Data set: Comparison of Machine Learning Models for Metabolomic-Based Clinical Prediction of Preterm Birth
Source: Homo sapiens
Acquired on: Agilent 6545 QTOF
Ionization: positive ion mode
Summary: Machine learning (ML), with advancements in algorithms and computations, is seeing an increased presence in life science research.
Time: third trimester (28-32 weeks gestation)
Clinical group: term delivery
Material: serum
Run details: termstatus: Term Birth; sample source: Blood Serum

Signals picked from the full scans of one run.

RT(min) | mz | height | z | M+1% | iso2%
6.78 | 419.259 | 1.0e3 | - | - | -
6.79 | 334.236 | 1.8e3 | 1 | 18 | -
6.79 | 158.153 | 6.8e2 | - | - | -
6.81 | 193.120 | 2.5e3 | - | - | -
6.81 | 263.124 | 1.3e3 | - | - | -
6.81 | 431.260 | 5.7e2 | - | - | -
6.82 | 231.098 | 2.0e3 | - | - | -
6.82 | 404.237 | 1.6e3 | 2 | 42 | -
6.82 | 329.192 | 1.1e3 | - | - | -
6.82 | 426.250 | 1.5e3 | - | - | -
6.82 | 339.176 | 9.0e2 | - | - | -
6.82 | 126.548 | 8.8e2 | - | - | -
6.82 | 268.122 | 6.2e2 | - | - | -
6.83 | 323.182 | 1.0e3 | - | - | -
6.83 | 210.146 | 9.5e2 | - | - | -
6.83 | 217.081 | 7.7e2 | - | - | -
6.83 | 234.110 | 7.4e2 | - | - | -
6.83 | 277.104 | 1.1e3 | - | - | -
6.83 | 213.111 | 9.0e2 | - | - | -
6.83 | 345.187 | 7.7e2 | - | - | -
6.84 | 448.263 | 1.3e3 | 2 | 49 | -
6.84 | 211.596 | 1.1e3 | 2 | 33 | -
6.84 | 292.189 | 1.7e3 | 1 | 24 | -
6.84 | 457.203 | 8.2e2 | - | - | -
6.84 | 425.213 | 7.0e2 | - | - | -
6.84 | 235.093 | 6.9e2 | - | - | -
6.84 | 475.286 | 5.9e2 | - | - | -
6.85 | 426.751 | 6.8e2 | - | - | -
6.85 | 219.174 | 1.7e3 | 1 | 17 | -
6.87 | 327.176 | 2.6e3 | 1 | 17 | -
6.87 | 389.213 | 8.3e2 | - | - | -
6.88 | 205.120 | 9.1e2 | - | - | -
6.88 | 369.141 | 1.4e3 | - | - | -
6.88 | 470.276 | 9.8e2 | - | - | -
6.88 | 61.007 | 6.5e2 | - | - | -
6.89 | 264.156 | 3.9e3 | - | - | -
6.89 | 242.175 | 1.3e3 | - | - | -
6.89 | 337.124 | 8.4e2 | - | - | -
6.89 | 501.228 | 7.8e2 | - | - | -
6.90 | 492.289 | 8.4e2 | - | - | -
